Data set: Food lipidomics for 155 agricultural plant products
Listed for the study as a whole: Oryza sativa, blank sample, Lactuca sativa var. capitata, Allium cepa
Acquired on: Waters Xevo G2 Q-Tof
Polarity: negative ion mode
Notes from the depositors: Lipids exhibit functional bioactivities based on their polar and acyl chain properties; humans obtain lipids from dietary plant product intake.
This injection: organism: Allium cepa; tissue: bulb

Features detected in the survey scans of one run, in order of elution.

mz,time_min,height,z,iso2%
134.8633,1.20,3.3e2,-,-
125.8735,1.20,3.1e2,-,-
178.9776,1.20,3.0e2,-,-
341.0446,1.21,3.5e2,-,-
160.8473,1.21,3.4e2,-,-
194.0811,1.21,1.9e2,-,-
320.7138,1.22,2.6e2,-,-
206.9718,1.22,4.9e2,-,-
132.8661,1.23,4.0e2,-,-
106.0393,1.23,2.0e2,-,-
197.8089,1.24,5.7e2,-,-
322.7185,1.24,4.4e2,-,-
670.4533,1.25,2.8e2,-,-
199.8015,1.25,2.7e2,-,-
174.9519,1.26,3.3e2,-,-
134.8668,1.26,2.5e2,-,-
318.7158,1.26,1.8e2,-,-
144.8764,1.26,1.9e2,-,-
146.9642,1.27,2.0e2,-,-
324.7171,1.27,2.9e2,-,-
144.8846,1.27,2.2e2,-,-
670.4474,1.28,2.0e2,-,-
671.4620,1.28,2.3e2,-,-
158.9737,1.28,2.0e2,-,-
210.9499,1.28,5.4e2,-,-
100.9317,1.29,4.9e2,-,-
257.8200,1.29,5.2e2,-,-
162.8404,1.30,6.7e2,-,-
160.8420,1.30,5.4e2,-,-
303.9384,1.30,3.6e2,-,-
187.8574,1.30,2.1e2,-,-
178.9785,1.30,3.4e2,-,-
299.8641,1.30,2.8e2,-,-
311.1685,1.31,2.9e2,-,-
669.4501,1.31,4.6e2,-,-
180.9225,1.31,2.0e2,-,-
298.9996,1.32,2.0e2,-,-
313.0611,1.32,2.2e2,-,-
259.8149,1.33,2.1e2,-,-
691.4271,1.33,2.8e2,-,-
695.4652,1.34,3.0e2,-,-
197.8053,1.35,6.8e2,-,-
255.8245,1.35,5.4e2,-,-
160.8416,1.35,4.8e2,-,-
132.8638,1.35,3.3e2,-,-
199.8022,1.36,3.5e2,-,-
195.8072,1.37,6.2e2,-,-
261.8968,1.37,4.8e2,-,-
168.9830,1.37,2.0e2,-,-
162.8346,1.37,1.9e2,-,-
255.8194,1.38,6.1e2,-,-
106.0391,1.38,2.2e2,-,-
671.4629,1.38,2.0e2,-,-
110.0418,1.38,1.8e2,-,-
199.8080,1.39,3.2e2,-,-
223.8390,1.39,3.1e2,-,-
125.8691,1.39,1.9e2,-,-
100.9353,1.39,6.0e2,-,-
137.0118,1.39,4.3e2,-,-
134.8646,1.39,3.8e2,-,-
169.8766,1.39,1.9e2,-,-
322.7101,1.39,5.7e2,-,-
174.9569,1.39,2.2e2,-,-
305.9379,1.40,2.6e2,-,-
123.0538,1.41,2.3e2,-,-
261.8920,1.41,5.2e2,-,-
320.7172,1.41,4.8e2,-,-
100.9319,1.41,4.7e2,-,-
187.8644,1.41,2.5e2,-,-
182.9210,1.41,1.8e2,-,-
293.1779,1.42,6.1e2,-,-
197.8054,1.42,4.3e2,-,-
206.9714,1.42,3.9e2,-,-
297.8689,1.42,3.1e2,-,-
189.8568,1.42,1.8e2,-,-
168.9220,1.42,4.1e2,-,-
324.7128,1.43,3.1e2,-,-
144.8794,1.43,2.5e2,-,-
158.9748,1.43,2.7e2,-,-
303.9371,1.44,3.0e2,-,-
137.0053,1.44,2.1e2,-,-
318.7248,1.44,1.8e2,-,-
180.9231,1.44,1.8e2,-,-
293.1745,1.44,4.9e2,-,-
210.9437,1.44,4.2e2,-,-
194.9030,1.44,3.2e2,-,-
106.0401,1.44,3.0e2,-,-
217.8475,1.44,2.5e2,-,-
187.8682,1.45,3.1e2,-,-
693.4629,1.45,2.2e2,-,-
257.8237,1.46,4.0e2,-,-
168.9266,1.46,3.3e2,-,-
252.9936,1.46,3.0e2,-,-
192.9752,1.46,2.6e2,-,-
186.8526,1.46,1.8e2,-,-
199.8047,1.46,3.4e2,-,-
293.1810,1.47,5.2e2,-,-
180.8367,1.47,6.3e2,-,-
189.8638,1.47,3.3e2,-,-
297.8664,1.48,5.7e2,-,-
137.0096,1.48,4.5e2,-,-
263.8916,1.48,3.8e2,-,-
322.7127,1.49,3.7e2,-,-
305.9425,1.49,1.9e2,-,-
197.8072,1.49,6.7e2,-,-
106.0433,1.50,2.7e2,-,-
106.0396,1.50,3.0e2,-,-
693.4560,1.51,3.1e2,-,-
169.8727,1.51,2.8e2,-,-
671.4652,1.51,3.6e2,-,-
102.9476,1.51,2.9e2,-,-
220.8442,1.51,2.1e2,-,-
670.4710,1.52,3.0e2,-,-
463.0913,1.52,2.7e2,-,-
161.0112,1.52,4.9e2,-,-
158.9776,1.52,3.9e2,-,-
210.9500,1.52,4.8e2,-,-
257.8192,1.52,4.4e2,-,-
318.7192,1.52,2.7e2,-,-
299.8662,1.53,3.1e2,-,-
187.8640,1.53,2.0e2,-,-
325.1895,1.54,3.9e2,-,-
134.0332,1.54,3.0e2,-,-
197.8088,1.54,4.4e2,-,-
137.0103,1.54,2.6e2,-,-
132.8669,1.54,2.4e2,-,-
162.8378,1.55,4.0e2,-,-
666.0671,1.55,3.6e2,-,-
159.9752,1.55,2.9e2,-,-
144.8820,1.55,2.3e2,-,-
259.8140,1.55,2.1e2,-,-
127.8697,1.55,1.9e2,-,-
322.7120,1.56,5.8e2,-,-
142.8834,1.56,2.1e2,-,-
257.8170,1.56,5.2e2,-,-
160.8451,1.56,2.8e2,-,-
141.8692,1.57,5.0e2,-,-
299.8680,1.57,2.2e2,-,-
320.7150,1.57,3.4e2,-,-
669.4490,1.57,5.1e2,-,-
263.8914,1.57,3.6e2,-,-
263.8869,1.58,4.3e2,-,-
305.9380,1.58,2.0e2,-,-
223.8375,1.58,3.3e2,-,-
100.9351,1.58,3.2e2,-,-
303.9391,1.58,3.0e2,-,-
324.7130,1.58,2.0e2,-,-
670.4546,1.59,2.2e2,-,-
693.4581,1.59,2.2e2,-,-
695.4648,1.59,2.2e2,-,-
158.9752,1.59,3.2e2,-,-
341.9111,1.60,2.8e2,-,-
252.9971,1.60,2.2e2,-,-
322.7080,1.60,3.2e2,-,-
257.8208,1.61,5.2e2,-,-
195.8100,1.62,5.7e2,-,-
132.8687,1.62,1.8e2,-,-
127.0525,1.62,1.8e2,-,-
187.8598,1.62,3.3e2,-,-
252.9955,1.63,3.1e2,-,-
144.8818,1.63,3.8e2,-,-
134.8669,1.64,2.2e2,-,-
322.7125,1.65,3.9e2,-,-
667.0564,1.65,3.5e2,-,-
309.0849,1.65,2.8e2,-,-
299.0005,1.65,2.1e2,-,-
692.4419,1.65,2.0e2,-,-
341.0533,1.65,2.4e2,-,-
124.0497,1.65,1.8e2,-,-
210.9480,1.65,4.5e2,-,-
693.4532,1.66,3.3e2,-,-
386.2886,1.66,2.4e2,-,-
158.9776,1.67,6.2e2,-,-
182.8338,1.67,3.1e2,-,-
320.7103,1.67,4.1e2,-,-
261.8867,1.67,3.2e2,-,-
318.7153,1.67,2.3e2,-,-
137.0082,1.68,4.4e2,-,-
164.8340,1.68,3.2e2,-,-
670.4554,1.68,3.0e2,-,-
671.4612,1.69,4.4e2,-,-
223.8406,1.70,2.3e2,-,-
263.8909,1.71,3.2e2,-,-
341.0445,1.71,1.9e2,-,-
178.9774,1.72,2.4e2,-,-
144.8773,1.72,3.8e2,-,-
160.8430,1.72,3.3e2,-,-
199.8006,1.72,3.1e2,-,-
671.4523,1.73,4.4e2,-,-
187.8609,1.73,3.1e2,-,-
158.9729,1.73,3.4e2,-,-
341.9148,1.73,2.8e2,-,-
125.8704,1.73,2.7e2,-,-
694.4562,1.73,2.2e2,-,-
195.8091,1.74,5.2e2,-,-
134.8631,1.74,2.6e2,-,-
223.8337,1.74,1.9e2,-,-
197.8074,1.75,6.8e2,-,-
322.7121,1.75,2.7e2,-,-
320.7128,1.75,2.4e2,-,-
